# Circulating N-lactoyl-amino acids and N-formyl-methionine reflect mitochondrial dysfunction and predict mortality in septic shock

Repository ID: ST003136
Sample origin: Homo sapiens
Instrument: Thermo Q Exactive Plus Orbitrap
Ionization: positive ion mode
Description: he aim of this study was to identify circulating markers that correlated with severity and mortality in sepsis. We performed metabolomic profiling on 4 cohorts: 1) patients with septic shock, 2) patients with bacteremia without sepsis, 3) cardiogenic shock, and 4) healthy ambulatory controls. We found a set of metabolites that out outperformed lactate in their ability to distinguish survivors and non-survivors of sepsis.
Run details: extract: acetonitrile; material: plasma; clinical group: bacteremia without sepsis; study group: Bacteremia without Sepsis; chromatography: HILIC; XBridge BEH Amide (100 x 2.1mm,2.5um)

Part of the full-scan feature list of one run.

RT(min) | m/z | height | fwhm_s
6.19 | 75.444 | 8.3e5 | 6
6.19 | 104.980 | 8.2e5 | 5
6.19 | 861.922 | 8.2e5 | 18
6.19 | 638.012 | 7.8e5 | 7
6.19 | 645.434 | 7.6e5 | 7
6.19 | 268.948 | 6.7e5 | 8
6.19 | 336.986 | 6.4e5 | 11
6.19 | 814.501 | 6.2e5 | 7
6.19 | 768.439 | 5.9e5 | 15
6.19 | 105.004 | 5.7e5 | 16
6.19 | 269.044 | 5.3e5 | 8
6.19 | 104.956 | 5.3e5 | 10
6.19 | 908.483 | 5.1e5 | 8
6.19 | 604.433 | 4.7e5 | 20
6.19 | 932.445 | 4.7e5 | 8
6.19 | 973.446 | 4.5e5 | 9
6.19 | 105.000 | 4.5e5 | 20
6.19 | 212.972 | 4.3e5 | 13
6.19 | 984.926 | 3.7e5 | 10
6.19 | 925.524 | 3.3e5 | 6
6.19 | 255.986 | 3.0e5 | 28
6.19 | 944.425 | 2.9e5 | 17
6.19 | 104.977 | 2.9e5 | 11
6.19 | 788.935 | 2.9e5 | 17
6.19 | 510.936 | 2.7e5 | 16
6.19 | 93.667 | 2.6e5 | 6
6.19 | 442.950 | 2.6e5 | 9
6.19 | 354.009 | 2.5e5 | 13
6.19 | 892.919 | 2.5e5 | 15
6.19 | 128.937 | 2.3e5 | 20
6.21 | 855.000 | 9.3e5 | 7
6.21 | 773.499 | 8.1e5 | 6
6.21 | 884.021 | 5.8e5 | 6
6.21 | 989.984 | 4.6e5 | 6
6.21 | 855.502 | 4.3e5 | 7
6.21 | 87.218 | 4.1e5 | 9
6.21 | 961.466 | 4.0e5 | 7
6.21 | 555.000 | 3.9e5 | 10
6.21 | 434.984 | 3.5e5 | 33
6.21 | 556.008 | 2.8e5 | 6
6.21 | 308.990 | 2.5e5 | 18
6.21 | 469.936 | 2.3e5 | 17
6.21 | 745.655 | 2.1e5 | 9
6.21 | 360.947 | 2.0e5 | 17
6.21 | 498.955 | 2.0e5 | 9
6.21 | 80.769 | 1.9e5 | 6
6.23 | 715.457 | 9.1e5 | 11
6.23 | 785.479 | 8.9e5 | 8
6.23 | 510.450 | 8.1e5 | 20
6.23 | 826.482 | 8.0e5 | 8
6.23 | 187.007 | 7.7e5 | 32
6.23 | 937.002 | 7.7e5 | 6
6.23 | 756.459 | 7.6e5 | 10
6.23 | 172.980 | 7.2e5 | 33
6.23 | 797.460 | 7.2e5 | 7
6.23 | 418.989 | 7.1e5 | 10
6.23 | 78.107 | 6.7e5 | 9
6.23 | 679.515 | 6.6e5 | 5
6.23 | 228.992 | 6.4e5 | 33
6.23 | 624.930 | 6.4e5 | 17
6.23 | 809.441 | 6.2e5 | 9
6.23 | 439.925 | 6.0e5 | 16
6.23 | 742.968 | 5.9e5 | 13
6.23 | 949.485 | 5.8e5 | 6
6.23 | 727.437 | 5.7e5 | 18
6.23 | 84.556 | 5.6e5 | 6
6.23 | 720.516 | 5.5e5 | 6
6.23 | 868.957 | 5.3e5 | 10
6.23 | 891.446 | 4.7e5 | 9
6.23 | 706.933 | 4.2e5 | 18
6.23 | 436.013 | 3.8e5 | 7
6.23 | 802.519 | 3.5e5 | 6
6.23 | 669.959 | 3.4e5 | 7
6.23 | 761.518 | 3.1e5 | 7
6.23 | 657.980 | 3.1e5 | 6
6.23 | 186.910 | 2.9e5 | 21
6.23 | 534.975 | 2.5e5 | 10
6.23 | 476.962 | 2.5e5 | 11
6.23 | 870.937 | 2.4e5 | 18
6.23 | 71.658 | 2.3e5 | 16
6.23 | 587.957 | 2.1e5 | 7
6.23 | 271.420 | 1.7e5 | 11
6.24 | 646.912 | 8.5e5 | 18
6.24 | 602.922 | 7.8e5 | 16
6.24 | 728.915 | 6.7e5 | 20
6.24 | 128.960 | 4.5e5 | 29
6.24 | 810.917 | 4.4e5 | 22
6.24 | 481.931 | 4.4e5 | 33
6.24 | 950.962 | 4.4e5 | 20
6.24 | 739.417 | 3.8e5 | 16
6.24 | 399.927 | 3.7e5 | 20
6.24 | 684.925 | 3.7e5 | 20
6.24 | 592.954 | 3.0e5 | 9
6.24 | 278.944 | 2.8e5 | 31
6.24 | 481.915 | 2.4e5 | 15
6.24 | 812.897 | 1.8e5 | 8
6.24 | 780.920 | 1.6e5 | 8
6.24 | 128.963 | 1.6e5 | 8
6.26 | 422.885 | 8.9e5 | 6
6.26 | 460.924 | 7.5e5 | 5
6.26 | 356.913 | 6.9e5 | 5
6.26 | 482.906 | 5.1e5 | 15
6.26 | 128.904 | 2.8e5 | 22
6.28 | 340.882 | 7.5e5 | 5
6.28 | 296.918 | 7.0e5 | 5
6.28 | 140.068 | 6.5e5 | 5
6.28 | 402.882 | 3.8e5 | 5
6.28 | 146.118 | 3.3e5 | 13
6.28 | 78.956 | 2.8e5 | 17
6.28 | 392.981 | 1.8e5 | 6
6.28 | 252.929 | 1.4e5 | 6
6.30 | 365.105 | 8.1e5 | 5
6.30 | 486.977 | 6.7e5 | 7
6.30 | 463.016 | 6.3e5 | 6
6.30 | 151.048 | 3.9e5 | 7
6.30 | 370.999 | 3.1e5 | 8
6.30 | 152.032 | 2.9e5 | 7
6.30 | 503.009 | 2.8e5 | 7
6.30 | 570.960 | 2.3e5 | 8
6.30 | 244.079 | 2.3e5 | 4
6.30 | 545.019 | 2.2e5 | 4
6.30 | 548.978 | 2.1e5 | 7
6.30 | 568.980 | 1.9e5 | 7
6.30 | 173.129 | 1.9e5 | 8
6.30 | 526.970 | 1.7e5 | 4
6.30 | 264.119 | 1.7e5 | 4
6.30 | 592.941 | 1.2e5 | 7
6.30 | 654.942 | 1.1e5 | 8
6.30 | 546.998 | 1.1e5 | 8
6.30 | 676.923 | 6.2e4 | 9
6.30 | 251.100 | 3.6e4 | 21
6.32 | 464.996 | 8.0e5 | 6
6.32 | 176.103 | 7.7e5 | 7
6.32 | 155.043 | 6.4e5 | 7
6.32 | 159.077 | 6.2e5 | 7
6.32 | 717.055 | 6.0e5 | 5
6.32 | 441.034 | 5.3e5 | 6
6.32 | 739.036 | 4.5e5 | 5
6.32 | 353.023 | 4.3e5 | 5
6.32 | 375.005 | 3.5e5 | 5
6.32 | 109.060 | 2.6e5 | 9
6.32 | 133.061 | 2.4e5 | 8
6.32 | 162.076 | 2.1e5 | 7
6.32 | 106.050 | 2.0e5 | 21
6.32 | 396.987 | 1.8e5 | 6
6.32 | 93.065 | 1.8e5 | 22
6.32 | 86.097 | 1.6e5 | 22
6.32 | 78.765 | 1.5e5 | 5
6.32 | 217.082 | 1.4e5 | 6
6.32 | 268.101 | 1.3e5 | 5
6.32 | 229.050 | 1.1e5 | 6
6.32 | 173.092 | 1.1e5 | 5
6.32 | 209.073 | 1.0e5 | 7
6.32 | 90.055 | 9.8e4 | 21
6.32 | 288.087 | 9.5e4 | 13
6.32 | 314.147 | 5.2e4 | 21
6.32 | 392.288 | 4.8e4 | 12
6.34 | 239.064 | 5.8e5 | 5
6.34 | 148.061 | 5.7e5 | 7
6.34 | 165.051 | 3.1e5 | 8
6.34 | 285.069 | 2.9e5 | 5
6.34 | 346.009 | 2.7e5 | 7
6.34 | 187.071 | 2.7e5 | 7
6.34 | 159.113 | 2.3e5 | 7
6.34 | 227.064 | 1.9e5 | 5
6.34 | 214.032 | 1.5e5 | 6
6.34 | 741.036 | 1.5e5 | 5
6.34 | 262.081 | 1.5e5 | 5
6.34 | 263.056 | 1.4e5 | 6
6.34 | 197.053 | 1.3e5 | 5
6.34 | 355.020 | 9.6e4 | 5
6.34 | 231.066 | 9.0e4 | 5
6.34 | 171.076 | 8.7e4 | 21
6.34 | 260.074 | 8.7e4 | 5
6.34 | 124.024 | 7.0e4 | 7
6.34 | 199.069 | 5.6e4 | 6
6.34 | 389.973 | 4.1e4 | 7
6.34 | 166.086 | 4.0e4 | 18
6.36 | 185.032 | 4.2e5 | 7
6.36 | 379.150 | 2.0e5 | 5
6.36 | 263.088 | 1.4e5 | 7
6.36 | 261.077 | 1.3e5 | 6
6.36 | 367.991 | 1.2e5 | 7
6.36 | 289.072 | 1.2e5 | 7
6.36 | 259.061 | 1.0e5 | 6
6.36 | 81.045 | 9.6e4 | 22
6.36 | 217.155 | 8.3e4 | 6
6.36 | 179.056 | 7.5e4 | 11
6.36 | 330.098 | 6.7e4 | 8
6.36 | 87.046 | 4.1e4 | 22
6.36 | 139.048 | 3.5e4 | 12
6.38 | 194.033 | 4.5e5 | 13
6.38 | 157.074 | 4.2e5 | 19
6.38 | 111.055 | 2.3e5 | 22
6.38 | 392.116 | 2.3e5 | 15
6.38 | 359.124 | 2.3e5 | 16
6.38 | 95.060 | 2.1e5 | 21
6.38 | 93.045 | 1.5e5 | 17
6.38 | 430.162 | 1.3e5 | 12
6.38 | 395.117 | 1.1e5 | 13
6.38 | 128.950 | 1.0e5 | 7
6.38 | 386.124 | 8.7e4 | 13
6.38 | 258.110 | 7.9e4 | 8
6.38 | 501.199 | 7.1e4 | 12
6.38 | 249.119 | 6.4e4 | 5
6.38 | 100.076 | 6.3e4 | 22
6.38 | 130.086 | 6.1e4 | 21
6.38 | 161.129 | 6.1e4 | 22
6.38 | 532.216 | 6.0e4 | 9
6.38 | 128.107 | 4.2e4 | 20
6.38 | 116.082 | 4.0e4 | 16
6.38 | 334.137 | 4.0e4 | 13
6.38 | 92.037 | 3.9e4 | 20
6.38 | 528.198 | 3.7e4 | 20
6.40 | 171.169 | 8.1e5 | 24
6.40 | 162.113 | 6.4e5 | 22
6.40 | 274.910 | 6.2e5 | 10
6.40 | 318.900 | 2.8e5 | 11
6.40 | 340.882 | 2.3e5 | 10
6.40 | 296.918 | 1.9e5 | 10
6.40 | 180.898 | 1.6e5 | 4
6.40 | 263.124 | 1.3e5 | 8
6.40 | 380.875 | 1.3e5 | 7
6.40 | 256.300 | 9.7e4 | 23
6.40 | 570.848 | 5.3e4 | 7
6.40 | 524.224 | 4.2e4 | 7
6.40 | 235.921 | 3.5e4 | 6
6.40 | 438.917 | 3.5e4 | 7
6.42 | 205.082 | 1.2e5 | 10
6.42 | 153.159 | 7.8e4 | 18
6.42 | 424.864 | 6.5e4 | 7
6.42 | 363.013 | 6.0e4 | 5
6.42 | 464.883 | 5.3e4 | 7
6.42 | 301.026 | 4.0e4 | 6
6.42 | 129.139 | 3.9e4 | 10
6.42 | 312.994 | 3.9e4 | 7
6.42 | 526.883 | 3.8e4 | 7
6.42 | 552.810 | 3.4e4 | 6
6.42 | 548.865 | 3.3e4 | 7
6.42 | 196.031 | 2.9e4 | 7
6.44 | 257.075 | 8.8e5 | 7
6.44 | 279.056 | 3.3e5 | 7
6.44 | 257.062 | 2.7e5 | 7
6.44 | 301.039 | 1.9e5 | 6
6.44 | 288.004 | 1.5e5 | 7
6.44 | 323.020 | 1.0e5 | 6
6.44 | 82.052 | 8.7e4 | 21
6.44 | 279.045 | 8.6e4 | 6
6.44 | 135.096 | 7.7e4 | 18
6.44 | 339.038 | 7.4e4 | 21
6.44 | 90.091 | 5.4e4 | 21
6.44 | 236.090 | 5.1e4 | 6
6.44 | 309.986 | 5.1e4 | 9
6.44 | 89.042 | 5.0e4 | 7
6.44 | 339.155 | 4.8e4 | 6
6.44 | 298.089 | 3.7e4 | 6
6.44 | 428.984 | 3.5e4 | 5
6.44 | 293.008 | 3.4e4 | 11
6.44 | 318.060 | 3.0e4 | 12
6.44 | 266.923 | 2.8e4 | 6
6.46 | 371.187 | 2.0e5 | 10
6.46 | 337.153 | 1.1e5 | 11
6.46 | 399.128 | 1.1e5 | 10
6.46 | 329.031 | 8.9e4 | 10
6.46 | 291.012 | 8.1e4 | 9
6.46 | 349.111 | 7.1e4 | 5
6.46 | 191.066 | 4.8e4 | 9
6.46 | 156.142 | 4.0e4 | 17
6.46 | 136.076 | 3.4e4 | 14
6.46 | 654.829 | 3.2e4 | 6
6.46 | 151.070 | 3.2e4 | 7
6.46 | 229.130 | 3.0e4 | 7
6.46 | 356.856 | 2.9e4 | 5
6.46 | 374.195 | 2.8e4 | 10
6.48 | 132.077 | 1.6e5 | 18
6.48 | 96.044 | 3.4e4 | 18
6.50 | 346.020 | 5.1e5 | 7
6.50 | 145.097 | 1.4e5 | 7
6.50 | 368.002 | 1.3e5 | 6
6.50 | 365.203 | 8.2e4 | 6
6.50 | 389.984 | 5.9e4 | 5
6.50 | 342.017 | 4.5e4 | 6
6.50 | 122.071 | 4.0e4 | 18
6.52 | 298.101 | 1.8e5 | 5
6.52 | 320.035 | 1.7e5 | 7
6.52 | 371.223 | 7.9e4 | 6
6.52 | 500.962 | 6.4e4 | 8
6.52 | 98.071 | 6.1e4 | 22
6.52 | 224.095 | 5.7e4 | 20
6.52 | 120.056 | 4.7e4 | 20
6.52 | 117.066 | 4.5e4 | 21
6.52 | 522.945 | 4.1e4 | 8
6.54 | 84.045 | 7.9e5 | 23
6.54 | 298.053 | 6.8e5 | 7
6.54 | 88.076 | 3.7e5 | 23
6.54 | 189.087 | 2.9e5 | 5
6.54 | 183.965 | 2.6e5 | 6
6.54 | 104.071 | 2.5e5 | 18
6.54 | 124.087 | 2.4e5 | 24
6.54 | 74.097 | 2.3e5 | 25
6.54 | 114.066 | 2.2e5 | 28
6.54 | 108.056 | 1.8e5 | 18
6.54 | 286.104 | 1.7e5 | 9
6.54 | 100.112 | 1.7e5 | 21
6.54 | 144.935 | 1.5e5 | 5
6.54 | 158.913 | 1.0e5 | 5
6.54 | 413.035 | 9.0e4 | 5
6.54 | 166.917 | 8.4e4 | 8
6.54 | 88.039 | 7.5e4 | 22
6.54 | 285.119 | 7.2e4 | 9
6.54 | 330.599 | 5.7e4 | 6
6.54 | 250.112 | 5.7e4 | 14
6.54 | 231.098 | 5.0e4 | 6
6.54 | 172.097 | 4.9e4 | 20
6.54 | 123.055 | 4.9e4 | 20
6.54 | 260.074 | 4.7e4 | 6
6.54 | 228.098 | 4.5e4 | 5
6.54 | 89.071 | 4.5e4 | 20
6.54 | 286.866 | 4.4e4 | 5
6.54 | 235.021 | 4.1e4 | 6
6.54 | 311.124 | 4.1e4 | 7
6.54 | 103.050 | 4.0e4 | 9
6.54 | 78.046 | 3.8e4 | 16
6.54 | 172.133 | 3.3e4 | 16
6.57 | 284.870 | 5.6e5 | 5
6.57 | 382.837 | 4.5e5 | 5
6.57 | 306.852 | 3.8e5 | 6
6.57 | 75.055 | 3.6e5 | 18
6.57 | 246.924 | 2.9e5 | 8
6.57 | 404.819 | 2.6e5 | 5
6.57 | 317.056 | 2.6e5 | 23
6.57 | 144.982 | 2.3e5 | 14
6.57 | 205.118 | 2.3e5 | 51
6.57 | 137.983 | 2.1e5 | 5
6.57 | 435.017 | 1.7e5 | 6
6.57 | 426.801 | 1.6e5 | 5
6.57 | 180.895 | 1.4e5 | 8
6.57 | 125.071 | 1.4e5 | 18
6.57 | 456.999 | 1.3e5 | 6
6.57 | 241.070 | 1.3e5 | 18
6.57 | 240.906 | 1.2e5 | 5
6.57 | 264.884 | 1.1e5 | 5
6.57 | 448.783 | 1.1e5 | 5
6.57 | 346.844 | 1.1e5 | 6
6.57 | 278.862 | 1.0e5 | 5
6.57 | 388.855 | 9.6e4 | 6
6.57 | 238.092 | 8.8e4 | 8
6.57 | 300.844 | 6.9e4 | 5
6.57 | 128.071 | 6.3e4 | 21
6.57 | 136.062 | 6.0e4 | 15
6.57 | 73.076 | 5.6e4 | 22
6.57 | 590.714 | 5.4e4 | 5
6.57 | 89.035 | 5.4e4 | 8
6.57 | 322.826 | 5.3e4 | 5
6.57 | 100.039 | 4.9e4 | 21
6.57 | 363.224 | 4.8e4 | 5
6.57 | 192.050 | 4.6e4 | 16
6.57 | 101.035 | 4.5e4 | 12
6.57 | 112.051 | 4.5e4 | 20
6.57 | 228.232 | 4.2e4 | 21
6.57 | 348.071 | 4.2e4 | 14
6.57 | 250.988 | 4.0e4 | 9
6.57 | 272.018 | 3.9e4 | 15
6.57 | 375.187 | 3.8e4 | 9
6.57 | 576.948 | 3.8e4 | 5
6.57 | 192.106 | 3.6e4 | 17
6.57 | 244.129 | 3.4e4 | 6
6.57 | 194.103 | 3.4e4 | 12
6.57 | 266.106 | 3.3e4 | 6
6.57 | 137.071 | 3.1e4 | 14
6.57 | 141.066 | 3.1e4 | 16
6.57 | 155.070 | 2.9e4 | 11
6.57 | 122.097 | 2.9e4 | 15
6.59 | 204.913 | 4.1e5 | 8
6.59 | 143.118 | 2.3e5 | 10
6.59 | 270.885 | 1.9e5 | 8
6.59 | 286.916 | 1.6e5 | 8
6.59 | 99.067 | 7.3e4 | 17
6.59 | 328.927 | 6.4e4 | 8
6.59 | 412.816 | 6.1e4 | 6
6.59 | 554.747 | 3.1e4 | 5
6.61 | 122.081 | 8.2e5 | 20
6.61 | 310.877 | 1.3e5 | 8
6.61 | 180.087 | 9.3e4 | 15
6.61 | 352.888 | 9.2e4 | 8
6.61 | 376.849 | 8.1e4 | 8
6.61 | 130.159 | 4.2e4 | 18
6.61 | 368.919 | 4.2e4 | 8
6.61 | 392.881 | 4.1e4 | 6
6.63 | 115.050 | 5.8e4 | 16
6.63 | 365.174 | 4.9e4 | 5
6.65 | 72.081 | 7.7e4 | 23
6.67 | 75.947 | 6.8e5 | 6
6.67 | 78.768 | 4.1e5 | 14
6.67 | 124.037 | 2.8e5 | 4
6.67 | 127.050 | 2.3e5 | 13
6.67 | 158.092 | 2.1e5 | 8
6.69 | 86.060 | 7.0e5 | 5
6.69 | 638.101 | 2.7e5 | 8
6.69 | 203.103 | 1.5e5 | 19
